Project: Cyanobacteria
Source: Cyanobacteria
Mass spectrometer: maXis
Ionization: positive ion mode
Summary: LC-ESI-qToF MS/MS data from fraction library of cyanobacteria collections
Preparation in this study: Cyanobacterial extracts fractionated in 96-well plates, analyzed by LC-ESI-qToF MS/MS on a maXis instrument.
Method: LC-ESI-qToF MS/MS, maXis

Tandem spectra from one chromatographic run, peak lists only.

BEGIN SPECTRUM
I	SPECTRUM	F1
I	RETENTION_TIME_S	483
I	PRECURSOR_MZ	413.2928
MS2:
410.731 -> 57 | 400.652 -> 58 | 399.311 -> 38 | 394.755 -> 51
394.241 -> 48 | 377.331 -> 35 | 371.168 -> 75 | 370.193 -> 100
367.195 -> 47 | 363.206 -> 38 | 346.912 -> 38 | 343.208 -> 51
313.276 -> 36 | 307.162 -> 28 | 300.156 -> 40 | 295.122 -> 47
292.085 -> 36 | 279.079 -> 34 | 264.162 -> 41 | 245.145 -> 54
239.169 -> 63 | 237.081 -> 39 | 235.069 -> 48 | 223.071 -> 50
216.060 -> 41 | 212.211 -> 43 | 138.093 -> 58 | 130.994 -> 41
END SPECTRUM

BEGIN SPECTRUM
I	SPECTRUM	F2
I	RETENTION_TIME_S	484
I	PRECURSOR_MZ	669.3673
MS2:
667.300 -> 18 | 665.964 -> 21 | 665.424 -> 20 | 548.894 -> 23
514.071 -> 19 | 509.412 -> 20 | 507.366 -> 18 | 498.308 -> 83
497.309 -> 100 | 490.442 -> 19 | 466.883 -> 26 | 456.072 -> 24
454.943 -> 21 | 430.382 -> 18 | 413.227 -> 21 | 413.173 -> 87
411.207 -> 22 | 380.297 -> 24 | 369.184 -> 18 | 341.261 -> 21
341.147 -> 25 | 332.945 -> 24 | 319.234 -> 21 | 317.176 -> 20
314.279 -> 42 | 313.275 -> 22 | 252.192 -> 18 | 243.083 -> 22
239.224 -> 23 | 233.114 -> 19 | 195.092 -> 18 | 167.105 -> 20
165.125 -> 21 | 158.997 -> 21 | 155.101 -> 19 | 109.097 -> 19
END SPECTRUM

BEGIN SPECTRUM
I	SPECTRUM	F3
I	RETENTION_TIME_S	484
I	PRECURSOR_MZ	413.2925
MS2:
411.252 -> 85 | 408.436 -> 87 | 407.174 -> 58 | 404.248 -> 55
399.203 -> 63 | 379.738 -> 81 | 378.224 -> 54 | 373.160 -> 96
372.165 -> 66 | 371.164 -> 100 | 362.709 -> 88 | 357.205 -> 57
347.709 -> 79 | 345.187 -> 57 | 337.306 -> 61 | 323.139 -> 55
320.868 -> 66 | 311.022 -> 75 | 301.163 -> 57 | 298.716 -> 63
268.073 -> 61 | 255.114 -> 58 | 239.116 -> 76 | 235.093 -> 67
230.071 -> 55 | 225.103 -> 67 | 212.210 -> 96 | 189.060 -> 58
182.091 -> 64 | 174.046 -> 76 | 145.053 -> 58 | 133.111 -> 72
118.117 -> 70 | 109.041 -> 69 | 87.870 -> 52
END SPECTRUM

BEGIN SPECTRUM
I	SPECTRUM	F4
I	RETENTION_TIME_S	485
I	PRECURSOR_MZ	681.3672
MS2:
679.346 -> 16 | 678.910 -> 22 | 651.115 -> 17 | 591.494 -> 16
566.786 -> 21 | 549.370 -> 16 | 498.309 -> 77 | 497.305 -> 100
494.774 -> 17 | 478.281 -> 18 | 475.322 -> 22 | 458.298 -> 21
449.311 -> 16 | 426.178 -> 17 | 425.179 -> 53 | 412.370 -> 17
381.291 -> 29 | 378.278 -> 45 | 377.266 -> 46 | 361.153 -> 16
350.289 -> 18 | 324.202 -> 19 | 321.168 -> 16 | 314.275 -> 16
313.276 -> 19 | 304.875 -> 17 | 288.914 -> 18 | 285.241 -> 27
276.158 -> 17 | 243.083 -> 20 | 242.922 -> 18 | 239.276 -> 18
220.930 -> 16 | 185.046 -> 17 | 169.848 -> 17 | 121.107 -> 16
END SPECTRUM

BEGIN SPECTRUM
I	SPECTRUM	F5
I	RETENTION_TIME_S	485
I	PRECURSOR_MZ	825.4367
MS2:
823.516 -> 36 | 822.541 -> 15 | 822.496 -> 21 | 821.500 -> 10
807.511 -> 14 | 780.459 -> 38 | 779.454 -> 100 | 777.475 -> 12
767.472 -> 11 | 726.403 -> 9 | 694.419 -> 16 | 663.409 -> 18
649.389 -> 15 | 648.416 -> 10 | 647.414 -> 19 | 633.379 -> 10
631.381 -> 12 | 623.403 -> 9 | 605.393 -> 12 | 597.283 -> 15
575.389 -> 13 | 568.284 -> 12 | 561.374 -> 20 | 522.611 -> 12
497.305 -> 25 | 469.276 -> 14 | 438.223 -> 11 | 431.659 -> 9
388.215 -> 10 | 350.892 -> 9 | 317.168 -> 10 | 289.181 -> 18
264.175 -> 11 | 249.146 -> 11 | 143.087 -> 11 | 126.096 -> 12
END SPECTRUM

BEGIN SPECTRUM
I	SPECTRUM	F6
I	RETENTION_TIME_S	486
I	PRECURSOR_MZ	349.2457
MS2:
347.267 -> 62 | 347.227 -> 70 | 345.316 -> 76 | 335.302 -> 59
330.112 -> 68 | 317.066 -> 72 | 295.188 -> 49 | 289.736 -> 61
284.037 -> 56 | 280.877 -> 49 | 280.053 -> 62 | 269.924 -> 58
242.076 -> 89 | 241.076 -> 82 | 223.062 -> 100 | 217.815 -> 75
206.976 -> 61 | 204.146 -> 56
END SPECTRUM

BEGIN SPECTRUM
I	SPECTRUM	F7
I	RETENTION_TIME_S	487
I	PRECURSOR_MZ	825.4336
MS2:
823.511 -> 91 | 822.778 -> 22 | 822.495 -> 92 | 821.500 -> 37
808.491 -> 23 | 790.478 -> 32 | 781.469 -> 34 | 780.458 -> 71
779.452 -> 100 | 777.488 -> 40 | 681.409 -> 20 | 680.406 -> 40
679.402 -> 38 | 649.389 -> 33 | 576.389 -> 30 | 575.380 -> 22
566.208 -> 21 | 562.385 -> 26 | 561.379 -> 29 | 551.247 -> 35
517.381 -> 27 | 497.311 -> 37 | 477.220 -> 23 | 413.170 -> 21
379.029 -> 22 | 357.182 -> 24 | 355.218 -> 23 | 313.272 -> 39
290.183 -> 26 | 289.208 -> 20 | 289.180 -> 33 | 226.950 -> 21
189.126 -> 21 | 158.965 -> 20 | 157.071 -> 20 | 137.096 -> 24
END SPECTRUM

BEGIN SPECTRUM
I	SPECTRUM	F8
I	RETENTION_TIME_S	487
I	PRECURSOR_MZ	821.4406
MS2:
819.475 -> 64 | 807.487 -> 47 | 780.460 -> 100 | 779.452 -> 98
723.424 -> 89 | 721.441 -> 67 | 696.406 -> 41 | 695.423 -> 39
694.434 -> 51 | 663.424 -> 37 | 648.418 -> 38 | 647.415 -> 70
609.360 -> 39 | 605.389 -> 44 | 575.381 -> 58 | 564.131 -> 39
561.376 -> 45 | 545.412 -> 37 | 515.373 -> 41 | 466.542 -> 37
437.207 -> 55 | 424.893 -> 43 | 417.266 -> 38 | 416.360 -> 37
379.227 -> 38 | 370.202 -> 40 | 360.240 -> 40 | 313.273 -> 45
289.180 -> 84 | 285.245 -> 60 | 261.031 -> 41 | 241.065 -> 38
197.089 -> 47 | 179.109 -> 40 | 99.047 -> 44 | 98.976 -> 39
END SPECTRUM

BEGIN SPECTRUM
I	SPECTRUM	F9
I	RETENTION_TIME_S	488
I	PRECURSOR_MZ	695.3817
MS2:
693.484 -> 43 | 693.410 -> 82 | 692.456 -> 55 | 691.457 -> 38
678.443 -> 56 | 661.514 -> 42 | 655.835 -> 37 | 649.374 -> 44
645.860 -> 36 | 636.332 -> 40 | 626.776 -> 40 | 619.663 -> 41
532.414 -> 37 | 523.944 -> 39 | 515.376 -> 37 | 497.402 -> 48
497.312 -> 100 | 471.270 -> 38 | 392.315 -> 43 | 333.112 -> 42
323.186 -> 36 | 305.167 -> 53 | 304.050 -> 37 | 285.242 -> 73
278.215 -> 35 | 275.157 -> 44 | 229.148 -> 37 | 203.047 -> 38
183.062 -> 41 | 173.040 -> 43 | 161.135 -> 41 | 157.051 -> 46
143.864 -> 34 | 140.069 -> 34 | 109.105 -> 34 | 82.940 -> 37
END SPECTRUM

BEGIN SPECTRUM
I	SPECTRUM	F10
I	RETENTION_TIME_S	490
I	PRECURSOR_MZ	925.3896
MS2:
923.533 -> 5 | 923.137 -> 4 | 923.014 -> 42 | 922.521 -> 5
922.445 -> 5 | 922.009 -> 100 | 858.028 -> 4 | 839.408 -> 6
808.016 -> 4 | 790.359 -> 4 | 789.995 -> 5 | 787.073 -> 4
748.480 -> 4 | 707.408 -> 4 | 677.962 -> 5 | 659.499 -> 4
587.461 -> 4 | 583.264 -> 4 | 535.292 -> 4 | 526.174 -> 4
506.379 -> 4 | 475.445 -> 4 | 463.214 -> 4 | 463.008 -> 4
453.953 -> 4 | 430.089 -> 4 | 391.291 -> 4 | 387.839 -> 4
342.003 -> 4 | 336.148 -> 4 | 299.063 -> 5 | 252.925 -> 4
230.968 -> 4 | 219.021 -> 5 | 181.959 -> 4 | 133.102 -> 4
END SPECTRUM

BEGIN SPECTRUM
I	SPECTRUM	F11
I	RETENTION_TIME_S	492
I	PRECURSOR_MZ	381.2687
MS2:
379.420 -> 30 | 379.294 -> 100 | 379.240 -> 27 | 379.149 -> 30
378.274 -> 47 | 378.228 -> 25 | 365.085 -> 33 | 352.318 -> 22
346.326 -> 26 | 317.158 -> 24 | 279.182 -> 23 | 279.155 -> 31
279.119 -> 28 | 263.276 -> 22 | 249.142 -> 28 | 243.940 -> 31
242.175 -> 23 | 235.197 -> 22 | 216.124 -> 26 | 165.081 -> 34
155.110 -> 25 | 96.089 -> 25 | 91.050 -> 23
END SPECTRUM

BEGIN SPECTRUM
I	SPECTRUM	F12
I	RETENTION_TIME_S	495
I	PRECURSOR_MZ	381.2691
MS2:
379.283 -> 63 | 378.281 -> 74 | 349.163 -> 47 | 338.205 -> 100
311.267 -> 82 | 306.852 -> 86 | 285.161 -> 78 | 281.183 -> 73
275.150 -> 71 | 188.926 -> 80 | 141.062 -> 88
END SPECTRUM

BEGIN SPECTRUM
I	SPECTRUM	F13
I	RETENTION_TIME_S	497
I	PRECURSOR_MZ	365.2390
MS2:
363.202 -> 5 | 348.257 -> 8 | 347.257 -> 17 | 326.740 -> 6
325.303 -> 5 | 324.289 -> 7 | 289.181 -> 4 | 277.175 -> 16
272.250 -> 4 | 266.185 -> 4 | 264.168 -> 16 | 263.162 -> 100
251.159 -> 9 | 243.092 -> 5 | 237.146 -> 11 | 233.217 -> 4
226.960 -> 4 | 223.159 -> 6 | 222.158 -> 28 | 221.155 -> 4
219.873 -> 5 | 207.138 -> 7 | 194.136 -> 5 | 193.121 -> 13
180.113 -> 11 | 167.107 -> 4 | 165.083 -> 5 | 158.962 -> 5
152.079 -> 7 | 149.096 -> 14 | 142.024 -> 4 | 123.046 -> 5
113.155 -> 4 | 113.103 -> 4 | 112.038 -> 4 | 97.030 -> 5
END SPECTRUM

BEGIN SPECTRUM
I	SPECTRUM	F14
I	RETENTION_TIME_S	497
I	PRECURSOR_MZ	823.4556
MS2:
821.501 -> 81 | 820.593 -> 37 | 806.518 -> 69 | 805.493 -> 65
780.444 -> 42 | 779.446 -> 93 | 777.469 -> 100 | 692.787 -> 36
681.417 -> 48 | 679.394 -> 38 | 664.501 -> 40 | 602.359 -> 42
578.217 -> 35 | 575.395 -> 35 | 561.369 -> 65 | 499.319 -> 35
497.305 -> 85 | 486.260 -> 43 | 484.309 -> 38 | 484.244 -> 38
479.439 -> 49 | 385.233 -> 35 | 375.099 -> 38 | 373.105 -> 39
366.246 -> 56 | 365.268 -> 36 | 349.198 -> 35 | 330.991 -> 51
313.270 -> 43 | 309.339 -> 35 | 297.974 -> 37 | 289.150 -> 52
276.929 -> 36 | 226.954 -> 36 | 158.965 -> 40 | 109.101 -> 44
END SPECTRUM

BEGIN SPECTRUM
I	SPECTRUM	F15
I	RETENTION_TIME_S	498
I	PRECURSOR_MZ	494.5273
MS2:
492.555 -> 88 | 490.680 -> 68 | 488.268 -> 68 | 469.190 -> 73
453.344 -> 62 | 449.220 -> 62 | 445.183 -> 78 | 412.108 -> 70
385.176 -> 65 | 384.679 -> 68 | 367.191 -> 62 | 366.139 -> 75
356.904 -> 100 | 329.180 -> 67 | 292.912 -> 68 | 291.973 -> 68
291.925 -> 60 | 288.924 -> 72 | 279.158 -> 60 | 270.323 -> 50
265.148 -> 92 | 263.167 -> 95 | 249.145 -> 60 | 242.287 -> 58
240.079 -> 48 | 228.119 -> 65 | 226.950 -> 70 | 220.928 -> 63
206.058 -> 77 | 197.026 -> 60 | 195.094 -> 65 | 181.067 -> 70
165.965 -> 72 | 165.793 -> 80 | 148.113 -> 83
END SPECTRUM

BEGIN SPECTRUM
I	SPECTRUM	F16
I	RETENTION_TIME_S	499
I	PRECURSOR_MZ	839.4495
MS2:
837.542 -> 34 | 837.494 -> 24 | 822.516 -> 25 | 821.502 -> 38
806.512 -> 57 | 805.506 -> 100 | 795.461 -> 23 | 794.475 -> 33
793.468 -> 43 | 775.466 -> 26 | 737.443 -> 33 | 735.464 -> 33
707.427 -> 21 | 670.423 -> 27 | 669.415 -> 53 | 597.359 -> 22
584.338 -> 16 | 583.343 -> 18 | 569.327 -> 26 | 553.249 -> 22
498.308 -> 37 | 497.308 -> 60 | 479.228 -> 16 | 469.277 -> 15
413.164 -> 17 | 401.130 -> 16 | 385.181 -> 22 | 377.265 -> 25
373.111 -> 37 | 331.190 -> 16 | 314.276 -> 18 | 313.274 -> 16
305.245 -> 17 | 301.090 -> 25 | 285.237 -> 17 | 243.078 -> 16
END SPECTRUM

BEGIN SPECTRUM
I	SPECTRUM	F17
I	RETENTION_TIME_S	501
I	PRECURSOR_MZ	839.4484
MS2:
837.555 -> 34 | 837.492 -> 20 | 821.504 -> 22 | 806.508 -> 47
805.510 -> 100 | 795.464 -> 20 | 794.476 -> 24 | 793.468 -> 44
781.473 -> 17 | 775.458 -> 16 | 764.457 -> 17 | 737.447 -> 38
736.470 -> 55 | 735.462 -> 84 | 681.423 -> 24 | 670.418 -> 18
669.414 -> 40 | 640.412 -> 17 | 639.409 -> 19 | 611.366 -> 16
583.348 -> 20 | 570.331 -> 49 | 569.327 -> 56 | 498.315 -> 33
497.308 -> 82 | 415.164 -> 24 | 385.184 -> 39 | 377.262 -> 26
373.112 -> 27 | 331.190 -> 18 | 313.278 -> 16 | 301.091 -> 32
227.050 -> 24 | 185.042 -> 18 | 181.044 -> 16 | 156.041 -> 16
END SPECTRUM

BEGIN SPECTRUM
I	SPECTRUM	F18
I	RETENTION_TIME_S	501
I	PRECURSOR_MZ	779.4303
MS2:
748.655 -> 27 | 681.416 -> 29 | 665.451 -> 25 | 641.433 -> 23
619.452 -> 32 | 617.436 -> 50 | 602.451 -> 26 | 597.331 -> 27
551.289 -> 87 | 471.246 -> 27 | 470.289 -> 66 | 469.276 -> 80
467.369 -> 31 | 429.768 -> 29 | 420.875 -> 26 | 360.167 -> 26
356.224 -> 23 | 352.908 -> 31 | 349.173 -> 26 | 333.203 -> 59
314.276 -> 45 | 313.272 -> 100 | 289.174 -> 24 | 285.244 -> 30
273.140 -> 23 | 272.891 -> 23 | 261.118 -> 26 | 233.120 -> 23
232.923 -> 25 | 227.957 -> 25 | 174.051 -> 30 | 169.068 -> 32
161.094 -> 24 | 147.117 -> 23 | 113.134 -> 22 | 95.087 -> 33
END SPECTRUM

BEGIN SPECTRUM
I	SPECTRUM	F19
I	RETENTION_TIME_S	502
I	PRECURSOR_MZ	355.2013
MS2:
353.258 -> 54 | 331.296 -> 66 | 325.203 -> 100 | 315.237 -> 54
315.201 -> 63 | 314.282 -> 85 | 313.284 -> 73 | 308.955 -> 60
299.067 -> 52 | 293.205 -> 57 | 288.920 -> 54 | 277.184 -> 61
259.025 -> 84 | 232.926 -> 66 | 231.083 -> 66 | 220.932 -> 42
211.067 -> 57 | 196.132 -> 60 | 184.038 -> 78 | 140.130 -> 61
137.133 -> 75 | 125.097 -> 66 | 109.909 -> 75
END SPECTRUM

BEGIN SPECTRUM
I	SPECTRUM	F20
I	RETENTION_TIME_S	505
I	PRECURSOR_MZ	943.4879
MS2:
941.608 -> 22 | 941.034 -> 13 | 926.550 -> 18 | 925.860 -> 14
925.540 -> 30 | 858.487 -> 18 | 857.472 -> 30 | 856.562 -> 13
856.476 -> 57 | 856.007 -> 13 | 855.465 -> 100 | 833.976 -> 16
831.474 -> 14 | 829.792 -> 13 | 828.472 -> 14 | 827.477 -> 24
765.513 -> 21 | 759.404 -> 16 | 745.395 -> 17 | 704.347 -> 18
703.352 -> 35 | 699.545 -> 13 | 631.335 -> 48 | 476.160 -> 14
463.151 -> 14 | 381.194 -> 13 | 370.191 -> 13 | 351.191 -> 15
347.093 -> 34 | 335.230 -> 15 | 334.334 -> 13 | 314.284 -> 15
276.135 -> 14 | 219.024 -> 13 | 203.056 -> 14 | 158.965 -> 14
END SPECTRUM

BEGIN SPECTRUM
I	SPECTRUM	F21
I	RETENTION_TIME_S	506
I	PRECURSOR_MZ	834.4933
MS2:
832.449 -> 7 | 821.489 -> 6 | 805.511 -> 7 | 794.463 -> 6
793.465 -> 11 | 775.459 -> 14 | 735.469 -> 9 | 682.420 -> 21
681.416 -> 100 | 639.436 -> 8 | 634.873 -> 5 | 625.388 -> 8
612.364 -> 5 | 597.355 -> 6 | 569.335 -> 6 | 553.323 -> 5
547.364 -> 7 | 519.427 -> 6 | 519.373 -> 6 | 501.347 -> 8
498.314 -> 7 | 497.309 -> 19 | 469.294 -> 5 | 425.178 -> 8
420.337 -> 7 | 419.324 -> 7 | 415.151 -> 6 | 360.103 -> 6
313.277 -> 16 | 301.089 -> 8 | 274.069 -> 6 | 267.162 -> 5
229.142 -> 9 | 226.954 -> 6 | 219.154 -> 6 | 137.138 -> 6
END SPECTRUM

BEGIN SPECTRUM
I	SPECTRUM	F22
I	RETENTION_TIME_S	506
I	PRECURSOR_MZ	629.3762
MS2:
627.439 -> 12 | 615.426 -> 13 | 612.417 -> 18 | 611.414 -> 29
592.366 -> 17 | 562.870 -> 13 | 552.392 -> 15 | 476.842 -> 13
468.375 -> 31 | 467.370 -> 35 | 430.738 -> 13 | 419.340 -> 12
412.843 -> 14 | 401.217 -> 12 | 374.181 -> 17 | 373.185 -> 41
352.363 -> 12 | 343.175 -> 14 | 314.273 -> 30 | 313.273 -> 100
309.231 -> 14 | 298.214 -> 13 | 288.921 -> 13 | 284.263 -> 17
284.118 -> 17 | 283.273 -> 16 | 281.207 -> 12 | 277.131 -> 12
271.171 -> 15 | 269.075 -> 12 | 256.161 -> 12 | 229.140 -> 12
226.961 -> 15 | 173.047 -> 16 | 165.117 -> 12 | 125.097 -> 12
END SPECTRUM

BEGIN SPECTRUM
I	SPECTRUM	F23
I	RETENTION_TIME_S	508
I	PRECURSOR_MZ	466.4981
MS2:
464.384 -> 40 | 460.994 -> 49 | 449.371 -> 48 | 428.268 -> 57
410.240 -> 47 | 399.204 -> 90 | 393.195 -> 69 | 365.223 -> 69
362.217 -> 49 | 329.144 -> 42 | 285.172 -> 45 | 278.109 -> 39
256.017 -> 44 | 242.282 -> 56 | 223.134 -> 100 | 219.092 -> 46
198.040 -> 46 | 193.081 -> 47 | 158.977 -> 51 | 149.059 -> 58
135.051 -> 45 | 99.122 -> 51 | 94.071 -> 55
END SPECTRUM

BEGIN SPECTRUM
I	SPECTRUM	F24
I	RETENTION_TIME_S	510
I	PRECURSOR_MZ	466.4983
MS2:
464.334 -> 51 | 463.277 -> 57 | 449.337 -> 64 | 421.333 -> 70
411.248 -> 48 | 399.214 -> 56 | 391.146 -> 51 | 355.125 -> 48
353.275 -> 57 | 348.214 -> 52 | 338.953 -> 46 | 335.214 -> 72
333.019 -> 63 | 331.150 -> 56 | 329.242 -> 46 | 307.167 -> 51
307.076 -> 48 | 306.219 -> 51 | 295.157 -> 63 | 291.113 -> 54
278.103 -> 54 | 272.116 -> 64 | 270.975 -> 47 | 266.184 -> 90
266.142 -> 46 | 265.138 -> 59 | 263.160 -> 48 | 242.278 -> 56
237.148 -> 100 | 222.071 -> 52 | 207.091 -> 46 | 163.114 -> 56
148.954 -> 52 | 136.119 -> 67 | 109.103 -> 53 | 92.113 -> 53
END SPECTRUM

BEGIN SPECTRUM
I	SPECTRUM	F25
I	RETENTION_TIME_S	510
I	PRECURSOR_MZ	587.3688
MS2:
585.406 -> 70 | 584.869 -> 95 | 584.377 -> 62 | 573.390 -> 62
549.748 -> 68 | 543.273 -> 70 | 420.231 -> 85 | 417.242 -> 60
406.191 -> 60 | 395.123 -> 67 | 382.995 -> 65 | 379.274 -> 68
362.217 -> 92 | 356.217 -> 95 | 331.175 -> 77 | 323.190 -> 60
313.276 -> 82 | 312.938 -> 60 | 311.177 -> 75 | 288.917 -> 70
269.169 -> 100 | 240.241 -> 73 | 226.951 -> 62 | 184.870 -> 58
175.150 -> 77 | 147.081 -> 73 | 143.083 -> 62 | 124.122 -> 62
102.090 -> 83
END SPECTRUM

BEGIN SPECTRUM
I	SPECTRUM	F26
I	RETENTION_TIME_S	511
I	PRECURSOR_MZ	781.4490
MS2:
779.489 -> 72 | 778.480 -> 25 | 765.507 -> 13 | 764.490 -> 14
763.497 -> 28 | 749.701 -> 12 | 745.471 -> 10 | 723.462 -> 12
715.365 -> 10 | 689.472 -> 10 | 621.461 -> 18 | 603.509 -> 11
603.470 -> 15 | 601.440 -> 32 | 585.456 -> 11 | 573.454 -> 14
520.399 -> 10 | 474.945 -> 11 | 467.369 -> 24 | 394.222 -> 10
329.195 -> 10 | 314.277 -> 17 | 313.273 -> 100 | 298.127 -> 12
297.133 -> 22 | 289.185 -> 20 | 247.227 -> 11 | 229.143 -> 22
211.061 -> 11 | 201.082 -> 11 | 189.115 -> 12 | 187.109 -> 16
161.097 -> 12 | 151.109 -> 10 | 119.083 -> 11 | 95.103 -> 10
END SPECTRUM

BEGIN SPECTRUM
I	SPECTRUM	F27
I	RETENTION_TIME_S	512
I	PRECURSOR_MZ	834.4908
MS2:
832.450 -> 18 | 822.525 -> 25 | 821.499 -> 14 | 808.646 -> 12
806.517 -> 29 | 805.502 -> 100 | 793.475 -> 30 | 776.448 -> 13
775.448 -> 25 | 746.485 -> 12 | 707.441 -> 13 | 682.414 -> 17
681.416 -> 46 | 669.413 -> 14 | 604.482 -> 12 | 602.453 -> 14
569.326 -> 24 | 565.256 -> 13 | 527.287 -> 16 | 510.208 -> 11
507.421 -> 11 | 498.334 -> 13 | 497.308 -> 81 | 469.290 -> 18
399.227 -> 11 | 387.130 -> 17 | 385.208 -> 11 | 363.176 -> 12
317.092 -> 14 | 313.276 -> 21 | 307.189 -> 18 | 301.096 -> 25
277.241 -> 11 | 257.207 -> 11 | 227.055 -> 16 | 136.015 -> 11
END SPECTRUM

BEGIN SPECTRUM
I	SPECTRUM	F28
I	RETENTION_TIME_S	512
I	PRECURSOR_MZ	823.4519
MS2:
821.504 -> 100 | 820.509 -> 10 | 819.484 -> 7 | 807.494 -> 8
803.498 -> 10 | 802.394 -> 8 | 800.011 -> 9 | 777.940 -> 8
770.979 -> 7 | 747.474 -> 9 | 693.406 -> 8 | 682.429 -> 11
681.415 -> 10 | 663.882 -> 7 | 609.399 -> 7 | 583.392 -> 7
570.348 -> 8 | 569.324 -> 13 | 539.312 -> 7 | 513.273 -> 12
503.243 -> 8 | 499.329 -> 7 | 498.316 -> 14 | 497.309 -> 11
469.294 -> 7 | 420.263 -> 7 | 415.161 -> 16 | 386.192 -> 7
385.183 -> 13 | 373.105 -> 19 | 345.158 -> 7 | 315.102 -> 7
313.273 -> 9 | 301.085 -> 13 | 257.261 -> 8 | 95.052 -> 8
END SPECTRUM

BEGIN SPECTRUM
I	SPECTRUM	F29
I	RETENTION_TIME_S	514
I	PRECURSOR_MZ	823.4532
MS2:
821.498 -> 100 | 805.441 -> 8 | 793.471 -> 8 | 778.460 -> 11
777.480 -> 26 | 747.453 -> 10 | 737.435 -> 8 | 682.424 -> 10
681.412 -> 13 | 659.340 -> 13 | 611.378 -> 11 | 603.826 -> 9
569.330 -> 8 | 566.886 -> 9 | 550.687 -> 7 | 530.814 -> 8
527.299 -> 9 | 499.275 -> 9 | 498.313 -> 9 | 497.304 -> 16
457.195 -> 12 | 439.200 -> 13 | 425.180 -> 8 | 415.163 -> 9
412.237 -> 8 | 379.270 -> 8 | 373.105 -> 10 | 337.273 -> 8
243.938 -> 7 | 236.172 -> 7 | 226.959 -> 8 | 212.982 -> 8
211.205 -> 8 | 207.098 -> 8 | 200.146 -> 8 | 185.039 -> 9
END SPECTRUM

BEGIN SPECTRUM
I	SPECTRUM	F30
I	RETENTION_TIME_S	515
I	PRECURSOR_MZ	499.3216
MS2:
497.426 -> 44 | 497.314 -> 37 | 497.266 -> 32 | 496.835 -> 35
496.584 -> 28 | 496.328 -> 37 | 496.273 -> 46 | 493.953 -> 33
479.372 -> 35 | 477.225 -> 33 | 476.191 -> 36 | 474.811 -> 32
439.351 -> 35 | 434.820 -> 35 | 429.294 -> 31 | 426.097 -> 33
366.902 -> 45 | 362.934 -> 29 | 359.179 -> 32 | 309.274 -> 37
289.192 -> 50 | 265.143 -> 33 | 245.077 -> 30 | 226.950 -> 100
203.107 -> 43 | 200.160 -> 37 | 185.008 -> 28 | 182.901 -> 49
177.163 -> 29 | 163.000 -> 37 | 159.963 -> 37 | 133.088 -> 37
123.113 -> 32 | 90.978 -> 42
END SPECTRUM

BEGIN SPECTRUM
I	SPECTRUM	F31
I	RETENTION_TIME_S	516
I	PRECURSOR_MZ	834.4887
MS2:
832.478 -> 55 | 831.529 -> 35 | 821.507 -> 78 | 805.503 -> 50
793.471 -> 44 | 775.450 -> 48 | 707.468 -> 36 | 693.412 -> 38
681.590 -> 36 | 681.420 -> 100 | 679.434 -> 49 | 669.413 -> 78
611.378 -> 39 | 597.367 -> 35 | 569.386 -> 39 | 569.323 -> 84
515.328 -> 37 | 498.314 -> 37 | 497.307 -> 45 | 479.373 -> 36
471.219 -> 34 | 442.070 -> 41 | 415.187 -> 38 | 415.153 -> 34
383.171 -> 36 | 373.105 -> 46 | 370.314 -> 37 | 369.162 -> 39
313.276 -> 86 | 302.983 -> 36 | 229.147 -> 35 | 227.957 -> 34
226.951 -> 49 | 199.064 -> 45 | 158.973 -> 46 | 141.126 -> 34
END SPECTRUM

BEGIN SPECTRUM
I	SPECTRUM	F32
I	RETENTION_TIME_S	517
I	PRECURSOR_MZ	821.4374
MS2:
803.496 -> 45 | 778.523 -> 37 | 778.479 -> 60 | 777.691 -> 37
777.471 -> 100 | 776.463 -> 54 | 775.468 -> 73 | 755.439 -> 49
748.484 -> 37 | 722.456 -> 37 | 683.420 -> 49 | 682.417 -> 89
639.398 -> 52 | 583.354 -> 49 | 569.325 -> 95 | 559.419 -> 57
535.791 -> 38 | 508.386 -> 36 | 497.306 -> 88 | 494.130 -> 41
479.201 -> 38 | 429.169 -> 42 | 397.167 -> 37 | 385.189 -> 45
373.106 -> 90 | 370.218 -> 44 | 360.113 -> 38 | 349.229 -> 54
315.106 -> 54 | 313.271 -> 52 | 303.194 -> 37 | 301.090 -> 52
287.175 -> 40 | 209.158 -> 42 | 105.071 -> 40 | 97.032 -> 42
END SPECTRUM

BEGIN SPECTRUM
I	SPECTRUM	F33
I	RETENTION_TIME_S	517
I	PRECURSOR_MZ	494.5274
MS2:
482.775 -> 67 | 479.911 -> 58 | 477.230 -> 56 | 456.329 -> 60
455.135 -> 55 | 451.259 -> 49 | 437.214 -> 55 | 433.298 -> 41
424.726 -> 71 | 399.188 -> 52 | 373.745 -> 64 | 373.207 -> 51
362.203 -> 64 | 322.111 -> 53 | 319.278 -> 60 | 319.043 -> 66
317.134 -> 73 | 311.072 -> 56 | 295.134 -> 49 | 288.926 -> 100
285.236 -> 66 | 278.897 -> 58 | 269.180 -> 63 | 244.034 -> 62
242.288 -> 71 | 238.259 -> 58 | 236.135 -> 77 | 226.946 -> 66
225.055 -> 60 | 212.022 -> 52 | 205.083 -> 85 | 189.036 -> 53
97.102 -> 52
END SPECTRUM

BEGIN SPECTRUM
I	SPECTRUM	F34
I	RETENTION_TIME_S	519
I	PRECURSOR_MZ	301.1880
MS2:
296.188 -> 23 | 283.260 -> 21 | 276.261 -> 25 | 258.249 -> 100
257.252 -> 69 | 240.240 -> 26 | 239.230 -> 21 | 208.095 -> 21
181.164 -> 29 | 153.163 -> 24 | 150.137 -> 25 | 131.103 -> 23
END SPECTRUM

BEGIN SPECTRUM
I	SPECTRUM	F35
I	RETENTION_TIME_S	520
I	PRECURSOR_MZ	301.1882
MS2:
281.274 -> 23 | 276.259 -> 23 | 275.262 -> 25 | 259.250 -> 27
258.251 -> 100 | 257.250 -> 37 | 240.246 -> 45 | 239.237 -> 40
235.249 -> 19 | 219.210 -> 23 | 209.910 -> 21 | 191.176 -> 18
186.071 -> 23 | 173.155 -> 24 | 155.187 -> 24 | 117.090 -> 17
104.078 -> 27 | 101.064 -> 20
END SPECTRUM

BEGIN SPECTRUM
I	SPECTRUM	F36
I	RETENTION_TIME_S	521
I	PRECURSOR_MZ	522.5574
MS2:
520.589 -> 59 | 519.265 -> 55 | 489.808 -> 56 | 486.116 -> 69
468.506 -> 58 | 443.129 -> 55 | 423.275 -> 61 | 408.247 -> 63
398.230 -> 59 | 397.258 -> 65 | 387.287 -> 56 | 364.177 -> 66
355.185 -> 59 | 351.180 -> 59 | 327.126 -> 75 | 325.106 -> 59
314.280 -> 55 | 313.269 -> 100 | 307.202 -> 82 | 305.217 -> 73
270.313 -> 56 | 269.176 -> 68 | 244.090 -> 61 | 232.956 -> 54
228.086 -> 55 | 209.123 -> 65 | 205.154 -> 59 | 195.100 -> 54
157.104 -> 56 | 155.924 -> 56 | 152.072 -> 65 | 149.127 -> 65
149.090 -> 68 | 142.082 -> 55 | 127.074 -> 68 | 103.082 -> 73
END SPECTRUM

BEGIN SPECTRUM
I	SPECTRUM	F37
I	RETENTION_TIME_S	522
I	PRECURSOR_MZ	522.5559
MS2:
520.233 -> 55 | 519.825 -> 60 | 519.305 -> 55 | 513.291 -> 61
505.389 -> 63 | 500.194 -> 54 | 498.482 -> 61 | 490.299 -> 59
489.817 -> 100 | 439.250 -> 54 | 422.260 -> 66 | 393.271 -> 76
388.851 -> 50 | 369.207 -> 61 | 350.211 -> 56 | 331.216 -> 55
323.934 -> 51 | 307.167 -> 54 | 284.134 -> 62 | 269.167 -> 57
268.161 -> 50 | 267.159 -> 59 | 253.138 -> 50 | 250.117 -> 54
241.090 -> 52 | 239.104 -> 49 | 238.166 -> 62 | 237.154 -> 52
225.067 -> 59 | 224.137 -> 49 | 217.120 -> 50 | 207.076 -> 49
195.111 -> 49 | 164.104 -> 51 | 147.109 -> 69 | 138.055 -> 60
END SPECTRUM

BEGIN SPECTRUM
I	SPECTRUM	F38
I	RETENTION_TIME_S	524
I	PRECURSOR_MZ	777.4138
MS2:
748.976 -> 27 | 744.745 -> 24 | 706.433 -> 29 | 680.388 -> 25
620.471 -> 23 | 619.450 -> 35 | 601.441 -> 47 | 579.424 -> 23
577.442 -> 24 | 573.425 -> 26 | 551.286 -> 34 | 550.257 -> 24
549.264 -> 47 | 523.393 -> 38 | 520.407 -> 25 | 493.388 -> 33
472.212 -> 23 | 470.283 -> 43 | 469.274 -> 100 | 459.884 -> 25
335.216 -> 42 | 297.126 -> 42 | 286.247 -> 25 | 285.251 -> 41
253.106 -> 24 | 241.157 -> 24 | 234.005 -> 26 | 225.064 -> 32
221.117 -> 34 | 187.054 -> 25 | 177.099 -> 24 | 174.104 -> 26
159.995 -> 26 | 159.120 -> 23 | 141.088 -> 24 | 115.043 -> 28
END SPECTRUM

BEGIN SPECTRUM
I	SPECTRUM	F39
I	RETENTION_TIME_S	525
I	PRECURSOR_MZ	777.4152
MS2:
775.023 -> 17 | 773.699 -> 13 | 675.369 -> 18 | 667.398 -> 16
659.300 -> 15 | 641.154 -> 20 | 615.414 -> 26 | 601.434 -> 20
593.490 -> 18 | 583.372 -> 19 | 549.263 -> 24 | 483.366 -> 14
470.287 -> 39 | 469.278 -> 100 | 451.359 -> 12 | 439.195 -> 13
428.947 -> 15 | 345.198 -> 12 | 332.829 -> 15 | 331.185 -> 30
325.232 -> 12 | 313.275 -> 25 | 298.276 -> 12 | 289.184 -> 12
265.169 -> 15 | 229.217 -> 12 | 229.139 -> 19 | 226.953 -> 16
223.095 -> 14 | 214.052 -> 14 | 201.084 -> 15 | 158.962 -> 12
157.104 -> 12 | 122.031 -> 13 | 111.128 -> 14 | 109.103 -> 12
END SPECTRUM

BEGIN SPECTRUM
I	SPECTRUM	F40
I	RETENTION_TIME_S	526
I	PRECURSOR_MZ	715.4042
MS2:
711.346 -> 20 | 699.476 -> 20 | 647.419 -> 18 | 582.858 -> 19
570.283 -> 20 | 562.351 -> 20 | 560.267 -> 22 | 553.417 -> 20
547.404 -> 18 | 523.344 -> 21 | 520.789 -> 19 | 500.314 -> 20
499.322 -> 19 | 498.314 -> 49 | 497.305 -> 100 | 466.535 -> 20
460.226 -> 20 | 459.217 -> 54 | 453.344 -> 24 | 447.899 -> 15
446.883 -> 17 | 441.258 -> 19 | 346.227 -> 20 | 313.314 -> 18
313.275 -> 15 | 307.229 -> 21 | 285.246 -> 17 | 243.085 -> 23
239.236 -> 18 | 235.130 -> 21 | 224.101 -> 19 | 211.058 -> 18
191.071 -> 24 | 167.084 -> 19 | 158.967 -> 47 | 75.091 -> 21
END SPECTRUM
